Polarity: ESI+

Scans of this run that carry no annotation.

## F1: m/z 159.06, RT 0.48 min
mz:128.9505 int:999
mz:135.9451 int:531
mz:146.9610 int:472
mz:90.9475 int:282
mz:153.9556 int:276
mz:107.9502 int:249
mz:125.9607 int:200
mz:88.9683 int:192
mz:89.9396 int:148
mz:105.9345 int:104
mz:117.0543 int:93
mz:113.9633 int:64
mz:99.0438 int:49
mz:123.9452 int:48
mz:117.9344 int:48
mz:90.9765 int:44
mz:108.9581 int:42

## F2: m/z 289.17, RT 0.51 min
mz:91.1228 int:999
mz:127.0994 int:745
mz:237.9081 int:103
mz:90.9765 int:49

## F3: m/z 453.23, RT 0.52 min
mz:91.1228 int:999
mz:127.0994 int:687
mz:129.0964 int:171

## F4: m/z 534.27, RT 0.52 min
mz:91.1228 int:999
mz:127.0994 int:749
mz:129.0965 int:144
mz:289.1677 int:86
mz:291.1638 int:80

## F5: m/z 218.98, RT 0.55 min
mz:218.9833 int:999
mz:200.9725 int:210
mz:190.9883 int:184
mz:172.9777 int:44
mz:162.9934 int:32
mz:134.9986 int:29
mz:116.9880 int:15
mz:182.9614 int:14
mz:154.9669 int:10

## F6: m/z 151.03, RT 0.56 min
mz:128.0186 int:999
mz:110.0081 int:651
mz:82.0135 int:528
mz:100.0239 int:514
mz:86.9924 int:247
mz:105.0028 int:180

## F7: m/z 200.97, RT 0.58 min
mz:190.9884 int:999
mz:128.0190 int:472
mz:200.9725 int:310
mz:186.9840 int:218
mz:162.9936 int:208
mz:130.0166 int:186
mz:172.9777 int:180
mz:134.9988 int:174
mz:110.0086 int:146
mz:177.9790 int:130
mz:129.0201 int:123
mz:116.9879 int:90
mz:153.0095 int:67
mz:112.0063 int:67
mz:144.9829 int:57
mz:82.0137 int:53
mz:100.0241 int:48
mz:174.9753 int:47
mz:197.9913 int:46
mz:154.9672 int:45

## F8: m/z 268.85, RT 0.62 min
mz:164.9202 int:999
mz:97.0283 int:932
mz:80.9479 int:693
mz:82.9449 int:346
mz:251.1395 int:189
mz:237.0097 int:165
mz:194.9996 int:101
mz:251.1062 int:63
mz:237.1228 int:50
mz:209.1291 int:49
mz:96.9216 int:47
mz:233.1277 int:44
mz:181.0968 int:43
mz:156.9544 int:42

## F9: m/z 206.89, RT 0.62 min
mz:80.9479 int:999
mz:189.1010 int:124
mz:163.0860 int:70
mz:189.1383 int:57
mz:90.9765 int:41

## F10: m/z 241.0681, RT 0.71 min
mz:181.0469 int:999
mz:241.0675 int:926
mz:159.0651 int:302
mz:180.8940 int:220
mz:80.9479 int:192
mz:164.9203 int:139
mz:82.9449 int:76
mz:182.8913 int:71
mz:135.0796 int:44
mz:183.0830 int:44

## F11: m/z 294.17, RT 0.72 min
mz:294.1692 int:999
mz:80.9478 int:279
mz:82.9449 int:136
mz:190.9884 int:71
mz:262.1258 int:31
mz:270.9450 int:23
mz:214.0042 int:17
mz:276.1583 int:17
mz:242.9502 int:17
mz:253.0326 int:15
mz:156.9542 int:13
mz:276.1206 int:13

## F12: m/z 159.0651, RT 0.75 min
mz:117.9903 int:999
mz:136.0009 int:668
mz:99.9797 int:203
mz:159.0652 int:173
mz:141.0063 int:47

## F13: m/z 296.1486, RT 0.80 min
mz:250.1432 int:999
mz:88.0392 int:964
mz:238.1074 int:702
mz:149.0959 int:631
mz:236.1281 int:596
mz:165.0910 int:578
mz:191.1066 int:549
mz:180.1021 int:501
mz:208.1328 int:460
mz:178.0856 int:446
mz:192.1019 int:444
mz:278.1424 int:316
mz:160.0755 int:190
mz:190.1229 int:172
mz:88.0757 int:168
mz:278.1011 int:159
mz:85.0283 int:150
mz:248.1128 int:148
mz:83.0494 int:146
mz:254.1378 int:145
mz:278.1747 int:145
mz:161.0957 int:142
mz:132.0803 int:139
mz:82.9448 int:139
mz:99.0438 int:134
mz:80.0495 int:133
mz:140.0709 int:130
mz:251.1028 int:128
mz:111.0802 int:127
mz:148.0759 int:122
mz:204.1029 int:121
mz:264.1078 int:120
mz:222.1129 int:117
mz:232.0963 int:106
mz:93.0698 int:105
mz:126.0555 int:104

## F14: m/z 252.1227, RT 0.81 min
mz:252.1229 int:999
mz:234.1118 int:194
mz:124.0756 int:136
mz:111.0437 int:65
mz:234.0760 int:48
mz:84.9597 int:45
mz:83.0492 int:40
mz:192.1022 int:38
mz:214.9041 int:21
mz:234.1489 int:18
mz:207.9833 int:18
mz:206.1178 int:18
mz:206.0809 int:17
mz:210.9496 int:16
mz:178.0860 int:15
mz:220.0959 int:13
mz:192.1400 int:13
mz:190.1217 int:13
mz:210.9136 int:13
mz:168.1017 int:12
mz:125.0598 int:12
mz:104.1067 int:12
mz:149.0030 int:10
mz:80.9481 int:10
mz:216.1013 int:10
mz:157.0487 int:10
mz:190.0868 int:10
mz:195.8432 int:9
mz:91.0540 int:9

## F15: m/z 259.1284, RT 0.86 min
mz:259.1281 int:999
mz:244.1048 int:223
mz:184.0839 int:125
mz:213.0868 int:72
mz:223.1076 int:46
mz:185.0917 int:33
mz:212.0785 int:32
mz:241.1178 int:20
mz:151.0862 int:15
mz:170.0810 int:14
mz:199.1074 int:13
mz:208.0830 int:11

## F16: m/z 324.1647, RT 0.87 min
mz:292.1382 int:999
mz:130.0861 int:553
mz:160.0965 int:289
mz:274.1277 int:262
mz:306.1533 int:152
mz:87.0441 int:148
mz:146.0808 int:142
mz:98.0599 int:131
mz:116.0702 int:120
mz:118.0861 int:105
mz:178.1068 int:90
mz:260.1108 int:68
mz:88.0755 int:67
mz:306.1023 int:66
mz:102.0549 int:64
mz:85.0282 int:63
mz:142.0863 int:63
mz:204.1225 int:58
mz:99.0438 int:57
mz:144.1017 int:55
mz:112.0756 int:52
mz:84.0442 int:51
mz:172.0964 int:50
mz:100.0755 int:50
mz:86.0598 int:48
mz:126.0546 int:48
mz:256.1176 int:45

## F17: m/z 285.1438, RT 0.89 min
mz:285.1437 int:999
mz:270.1204 int:159
mz:197.0917 int:133
mz:239.1020 int:105
mz:252.1100 int:100
mz:239.1385 int:65
mz:225.1232 int:62
mz:224.1153 int:54
mz:226.1305 int:43
mz:195.1123 int:21
mz:267.1335 int:15
mz:253.1172 int:15
mz:138.0550 int:12
mz:97.0284 int:12
mz:267.1007 int:11
mz:138.0911 int:10
mz:178.0857 int:8
mz:185.0924 int:7
mz:241.0815 int:7
mz:249.1228 int:7
mz:193.0974 int:7

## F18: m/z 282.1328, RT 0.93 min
mz:282.1330 int:999
mz:236.1273 int:163
mz:178.0860 int:86
mz:194.1166 int:80
mz:264.0823 int:75
mz:264.1212 int:71
mz:134.0271 int:68
mz:224.0911 int:62
mz:151.0754 int:52
mz:149.0962 int:50
mz:218.0808 int:47
mz:222.1137 int:39
mz:105.0697 int:36
mz:264.1585 int:33
mz:265.1182 int:32
mz:84.0442 int:30
mz:236.0920 int:29
mz:218.1179 int:29
mz:164.0704 int:29
mz:232.0824 int:29
mz:109.0645 int:28
mz:191.1063 int:28
mz:85.0283 int:28
mz:111.0438 int:27
mz:97.0285 int:27
mz:246.1125 int:25
mz:264.0465 int:21
mz:208.1338 int:18
mz:166.0854 int:17
mz:136.0618 int:17
mz:124.0754 int:16
mz:180.0873 int:16
mz:192.1007 int:15
mz:127.0388 int:15
mz:126.0548 int:14
mz:240.1232 int:14

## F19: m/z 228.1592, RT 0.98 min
mz:228.1588 int:999
mz:210.1485 int:202
mz:210.1122 int:32
mz:168.1013 int:25
mz:210.0748 int:21
mz:182.1167 int:20
mz:192.1371 int:20
mz:154.1223 int:16
mz:100.0753 int:16
mz:96.0803 int:16
mz:108.0804 int:16
mz:150.0907 int:15
mz:168.1378 int:14
mz:136.0751 int:14
mz:196.0960 int:13
mz:110.0597 int:13
mz:210.1956 int:13
mz:154.0857 int:13
mz:182.0806 int:12
mz:143.1173 int:12
mz:168.0651 int:11
mz:124.0751 int:10
mz:84.0806 int:9

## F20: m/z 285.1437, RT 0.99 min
mz:285.1441 int:999
mz:197.0918 int:115
mz:270.1203 int:107
mz:239.1031 int:77
mz:252.1102 int:60
mz:239.1382 int:53
mz:225.1226 int:52
mz:267.1015 int:39
mz:224.1148 int:38
mz:267.1335 int:37
mz:253.1164 int:29
mz:226.1299 int:26
mz:195.1126 int:19
mz:110.0596 int:19
mz:111.0436 int:18
mz:178.0862 int:17
mz:137.0590 int:11
mz:93.0694 int:11
mz:223.1085 int:10
mz:151.0746 int:10
mz:147.0793 int:10
mz:124.0755 int:10
mz:99.0438 int:10
mz:138.0547 int:10
mz:105.0695 int:9
mz:222.0756 int:9
mz:98.0597 int:9
mz:123.0804 int:9
mz:189.0904 int:8
mz:133.1004 int:8
mz:142.0863 int:8
mz:91.0538 int:8
mz:194.0801 int:8
mz:193.0846 int:8
mz:221.0947 int:8
mz:125.0231 int:8

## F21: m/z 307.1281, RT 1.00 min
mz:307.1287 int:999
mz:289.1173 int:122
mz:245.1276 int:40
mz:263.1385 int:37
mz:289.0816 int:33
mz:278.1490 int:32
mz:289.1512 int:26
mz:271.1071 int:26
mz:263.1743 int:23
mz:243.1121 int:22
mz:176.1070 int:22
mz:261.1226 int:21
mz:111.0436 int:20
mz:187.1118 int:19
mz:99.0433 int:14
mz:290.1018 int:10
mz:105.0697 int:10
mz:173.0952 int:10
mz:263.1040 int:9
mz:246.1120 int:9
mz:262.1064 int:9
mz:279.1340 int:9
mz:215.1034 int:9
mz:275.1012 int:9
mz:85.0281 int:9
mz:131.0854 int:9
mz:137.0596 int:9
mz:162.0910 int:9
mz:185.0970 int:8
mz:201.0896 int:8
mz:119.0854 int:8
mz:109.0648 int:8
mz:138.0545 int:8
mz:247.1078 int:8
mz:93.0698 int:7
mz:218.1178 int:7

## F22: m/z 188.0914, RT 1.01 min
mz:128.0704 int:999
mz:84.0444 int:819
mz:111.0439 int:592
mz:126.0548 int:456
mz:85.0284 int:450
mz:188.0913 int:377
mz:170.0809 int:376
mz:146.0808 int:311
mz:83.0491 int:277
mz:110.0599 int:214
mz:114.0549 int:184
mz:129.0543 int:177
mz:86.0600 int:162
mz:156.0652 int:123
mz:96.0441 int:111
mz:142.0862 int:103
mz:82.0651 int:101
mz:98.0599 int:88
mz:152.0704 int:82
mz:124.0755 int:57
mz:87.0439 int:56
mz:100.0756 int:56
mz:97.0283 int:53
mz:170.1173 int:45
mz:142.1226 int:44

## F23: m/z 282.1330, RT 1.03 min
mz:282.1333 int:999
mz:236.1276 int:180
mz:178.0857 int:99
mz:224.0916 int:71
mz:194.1176 int:71
mz:264.1234 int:71
mz:264.0869 int:56
mz:151.0752 int:52
mz:149.0957 int:49
mz:191.1063 int:44
mz:240.1218 int:41
mz:218.1178 int:32
mz:222.1132 int:30
mz:264.1591 int:29
mz:265.1181 int:26
mz:160.0757 int:26
mz:93.0696 int:25
mz:220.0969 int:24
mz:136.0617 int:23
mz:152.0703 int:23
mz:246.1119 int:22
mz:236.0915 int:21
mz:105.0698 int:21
mz:218.0815 int:21
mz:174.0905 int:13
mz:107.0854 int:12
mz:180.0879 int:12
mz:208.1327 int:11
mz:94.0648 int:11
mz:223.1063 int:11
mz:125.0594 int:11
mz:109.0649 int:11
mz:80.0495 int:10
mz:164.0712 int:10
mz:124.0756 int:10
mz:126.0547 int:10

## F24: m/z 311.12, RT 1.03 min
mz:311.1234 int:999
mz:293.1124 int:468
mz:275.1016 int:147
mz:265.1179 int:101
mz:247.1076 int:92
mz:249.1249 int:74
mz:294.0964 int:67
mz:159.0834 int:63
mz:231.1125 int:61
mz:219.1064 int:56
mz:209.1171 int:54
mz:293.1492 int:46
mz:293.0764 int:43
mz:279.0970 int:40
mz:276.0866 int:39
mz:229.0966 int:38
mz:158.0812 int:36
mz:267.1349 int:34
mz:205.0986 int:33
mz:275.1316 int:24

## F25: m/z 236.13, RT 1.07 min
mz:236.1275 int:999
mz:159.0650 int:644
mz:218.1174 int:59
mz:176.1064 int:42
mz:218.0798 int:30

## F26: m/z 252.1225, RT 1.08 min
mz:252.1227 int:999
mz:124.0755 int:177
mz:234.1120 int:123
mz:111.0438 int:78
mz:234.0760 int:30
mz:206.1165 int:26
mz:192.1008 int:26
mz:83.0491 int:22
mz:216.1012 int:18
mz:220.0956 int:17
mz:234.1455 int:16
mz:188.1060 int:15
mz:192.1376 int:14
mz:190.0859 int:13
mz:136.0615 int:13
mz:235.1073 int:13
mz:206.0815 int:12
mz:192.0653 int:11
mz:208.1691 int:10
mz:108.0809 int:10
mz:180.1016 int:9
mz:207.1129 int:9
mz:150.0911 int:9
mz:127.0388 int:8
mz:206.1547 int:8

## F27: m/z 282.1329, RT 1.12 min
mz:282.1334 int:999
mz:236.1283 int:193
mz:178.0857 int:113
mz:224.0916 int:82
mz:194.1168 int:74
mz:264.1235 int:66
mz:151.0754 int:61
mz:149.0958 int:53
mz:240.1223 int:48
mz:191.1066 int:45
mz:136.0618 int:43
mz:264.0874 int:41
mz:264.1592 int:32
mz:218.1177 int:29
mz:160.0755 int:29
mz:180.0873 int:27
mz:222.1127 int:25
mz:265.1171 int:23
mz:204.1011 int:22
mz:124.0755 int:21
mz:236.0910 int:20
mz:105.0696 int:20
mz:152.0702 int:20
mz:220.0974 int:13
mz:94.0651 int:12
mz:132.0803 int:12
mz:218.0816 int:12
mz:237.1237 int:12
mz:107.0855 int:11
mz:246.0757 int:11
mz:136.0757 int:11
mz:126.0549 int:11
mz:121.1014 int:10
mz:190.0864 int:10
mz:190.1227 int:10
mz:223.1072 int:10

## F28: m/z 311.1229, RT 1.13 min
mz:311.1235 int:999
mz:293.1124 int:450
mz:275.1017 int:160
mz:265.1176 int:99
mz:247.1087 int:93
mz:293.1496 int:71
mz:294.0975 int:60
mz:231.1128 int:55
mz:249.1243 int:52
mz:86.0963 int:43
mz:209.1173 int:40
mz:122.0711 int:39
mz:232.0967 int:38
mz:276.0859 int:34
mz:221.1289 int:31
mz:266.1008 int:28
mz:248.0905 int:20
mz:225.0876 int:20
mz:159.0809 int:20
mz:110.0601 int:19
mz:250.1078 int:19
mz:177.0906 int:18
mz:267.1328 int:18
mz:203.1185 int:18

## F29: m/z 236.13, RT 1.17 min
mz:236.1279 int:999
mz:159.0650 int:623
mz:218.1171 int:63
mz:218.0806 int:37
mz:176.1065 int:32
mz:208.0238 int:27

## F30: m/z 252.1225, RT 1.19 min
mz:252.1226 int:999
mz:124.0755 int:202
mz:234.1120 int:103
mz:111.0439 int:83
mz:83.0491 int:27
mz:192.1013 int:16
mz:192.1375 int:13
mz:136.0614 int:13
mz:216.1013 int:12
mz:234.0763 int:12
mz:206.1166 int:12
mz:234.1462 int:12
mz:108.0804 int:10
mz:220.0963 int:10
mz:136.0757 int:9
mz:188.1048 int:9
mz:190.0856 int:9

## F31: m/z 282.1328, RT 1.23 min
mz:282.1333 int:999
mz:236.1281 int:231
mz:178.0857 int:111
mz:224.0916 int:95
mz:194.1171 int:85
mz:151.0751 int:80
mz:149.0958 int:75
mz:191.1056 int:56
mz:240.1225 int:50
mz:264.1213 int:45
mz:264.0862 int:42
mz:222.1119 int:38
mz:160.0752 int:37
mz:265.1174 int:30
mz:264.1604 int:29
mz:105.0698 int:28
mz:154.0497 int:27
mz:132.0807 int:26
mz:218.1178 int:25
mz:131.0853 int:24
mz:176.1075 int:23
mz:214.1064 int:23
mz:223.1078 int:22
mz:192.1018 int:20
mz:246.0760 int:20
mz:236.0914 int:19
mz:237.1240 int:18
mz:111.0801 int:13
mz:190.0858 int:12
mz:133.0649 int:12
mz:136.0617 int:12
mz:107.0852 int:12
mz:94.0648 int:12
mz:190.1217 int:11
mz:93.0696 int:11
mz:152.0707 int:11

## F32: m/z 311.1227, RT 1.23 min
mz:311.1237 int:999
mz:293.1120 int:415
mz:275.1025 int:163
mz:294.0932 int:89
mz:265.1175 int:79
mz:86.0964 int:77
mz:247.1063 int:77
mz:293.1501 int:66
mz:248.0912 int:62
mz:251.1023 int:58
mz:249.1227 int:56
mz:122.0709 int:55
mz:209.1169 int:54
mz:266.1028 int:53
mz:237.1125 int:50
mz:220.0966 int:45
mz:293.0766 int:44
mz:267.1355 int:42
mz:276.0865 int:41
mz:202.0857 int:26
mz:204.1019 int:26
mz:126.0548 int:25
mz:124.0758 int:25
mz:221.1284 int:25
mz:99.0437 int:24
mz:250.1069 int:24
mz:191.1060 int:21
mz:111.0436 int:20
mz:131.0853 int:20
mz:279.0961 int:19
mz:138.0543 int:19
mz:119.0851 int:19
mz:176.1061 int:19
mz:159.0800 int:19
mz:175.0757 int:19
mz:121.0644 int:18

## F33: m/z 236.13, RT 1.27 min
mz:236.1275 int:999
mz:159.0649 int:779
mz:218.1171 int:53
mz:218.0800 int:34

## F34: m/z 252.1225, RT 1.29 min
mz:252.1226 int:999
mz:124.0755 int:209
mz:234.1119 int:115
mz:111.0438 int:93
mz:83.0491 int:30
mz:192.1008 int:19
mz:136.0616 int:17
mz:234.0755 int:14
mz:206.1167 int:13
mz:216.1022 int:13
mz:188.1059 int:12
mz:136.0756 int:11
mz:220.0962 int:11
mz:190.0862 int:10
mz:108.0804 int:9
mz:192.1381 int:9

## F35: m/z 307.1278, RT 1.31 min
mz:307.1284 int:999
mz:289.1172 int:173
mz:245.1284 int:42
mz:261.1226 int:33
mz:289.0814 int:31
mz:271.1068 int:28
mz:263.1750 int:27
mz:263.1399 int:25
mz:289.1501 int:25
mz:87.0441 int:22
mz:157.1014 int:12
mz:261.0851 int:10
mz:145.1013 int:10
mz:138.0546 int:10
mz:247.1091 int:10
mz:97.0280 int:10
mz:83.0492 int:10
mz:159.1164 int:10
mz:218.0812 int:10
mz:109.0647 int:9
mz:275.1377 int:9
mz:105.0698 int:9
mz:243.1126 int:9
mz:229.0986 int:9
mz:85.0283 int:8
mz:191.1069 int:8
mz:126.0539 int:8
mz:244.0963 int:8
mz:289.1808 int:8
mz:107.0854 int:8
mz:149.0958 int:8
mz:173.0954 int:8
mz:151.0750 int:7
mz:187.1111 int:7
mz:227.1778 int:7
mz:145.0644 int:7

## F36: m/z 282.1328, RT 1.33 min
mz:282.1332 int:999
mz:236.1279 int:235
mz:178.0857 int:123
mz:224.0914 int:91
mz:151.0752 int:89
mz:194.1171 int:82
mz:264.1210 int:62
mz:149.0957 int:58
mz:191.1053 int:51
mz:240.1221 int:41
mz:222.1119 int:37
mz:218.1163 int:36
mz:264.0827 int:32
mz:105.0697 int:31
mz:265.1177 int:30
mz:264.1599 int:28
mz:176.1069 int:27
mz:160.0754 int:27
mz:206.0809 int:24
mz:94.0649 int:22
mz:107.0854 int:21
mz:131.0853 int:19
mz:222.1481 int:19
mz:214.1072 int:19
mz:111.0799 int:18
mz:161.0954 int:18
mz:236.0909 int:18
mz:80.0495 int:18
mz:246.1117 int:18
mz:124.0754 int:18
mz:121.1013 int:18
mz:190.1226 int:17
mz:164.0706 int:17
mz:218.0818 int:17
mz:132.0808 int:11
mz:93.0698 int:11

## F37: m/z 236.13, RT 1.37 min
mz:236.1278 int:999
mz:159.0650 int:896
mz:218.1176 int:65
mz:218.0808 int:39

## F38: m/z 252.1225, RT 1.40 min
mz:252.1229 int:999
mz:234.1120 int:396
mz:124.0755 int:140
mz:111.0439 int:77
mz:190.0857 int:58
mz:234.0765 int:54
mz:234.1462 int:47
mz:192.1003 int:35
mz:206.1172 int:33
mz:208.0967 int:32
mz:206.0804 int:29
mz:220.0967 int:27
mz:207.1124 int:24
mz:83.0489 int:23
mz:216.1019 int:23
mz:188.1066 int:22
mz:235.1077 int:21
mz:136.0613 int:20
mz:192.0653 int:19
mz:136.1113 int:19
mz:178.0857 int:18
mz:148.0753 int:16

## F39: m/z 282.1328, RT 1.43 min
mz:282.1333 int:999
mz:236.1276 int:256
mz:178.0858 int:131
mz:224.0915 int:110
mz:194.1171 int:85
mz:264.1215 int:80
mz:151.0751 int:73
mz:149.0958 int:62
mz:240.1217 int:48
mz:191.1060 int:45
mz:222.1118 int:36
mz:206.0803 int:27
mz:264.0813 int:27
mz:105.0697 int:25
mz:176.1069 int:25
mz:264.1592 int:25
mz:214.1067 int:24
mz:180.1385 int:23
mz:218.1175 int:22
mz:160.0755 int:22
mz:111.0804 int:21
mz:164.0701 int:20
mz:132.0805 int:20
mz:265.1182 int:18
mz:236.0901 int:17
mz:133.0645 int:16
mz:121.1008 int:16
mz:220.0973 int:16
mz:126.0548 int:16
mz:218.0809 int:15
mz:94.0650 int:15
mz:80.0495 int:14
mz:190.1216 int:14
mz:246.1121 int:14
mz:93.0699 int:14
mz:246.0755 int:13

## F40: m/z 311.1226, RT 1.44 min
mz:311.1229 int:999
mz:293.1121 int:492
mz:294.0970 int:145
mz:265.1187 int:137
mz:86.0962 int:132
mz:293.1503 int:126
mz:275.0997 int:114
mz:209.1162 int:106
mz:204.1021 int:89
mz:248.0916 int:85
mz:249.1236 int:82
mz:247.1067 int:80
mz:251.1024 int:69
mz:276.0862 int:65
mz:237.1117 int:65
mz:266.1017 int:64
mz:124.0756 int:62
mz:123.0791 int:59
mz:177.0903 int:58
mz:232.0966 int:57
mz:126.0547 int:53
mz:221.1296 int:53
mz:187.0736 int:43
mz:122.0706 int:33
mz:159.0802 int:30
mz:192.1011 int:30
mz:206.0811 int:30
mz:138.0548 int:29
mz:187.1114 int:29
mz:110.0596 int:29
mz:205.0843 int:28
mz:104.0705 int:27
mz:152.0702 int:27
mz:220.0959 int:26
mz:294.1362 int:25
mz:293.0783 int:25
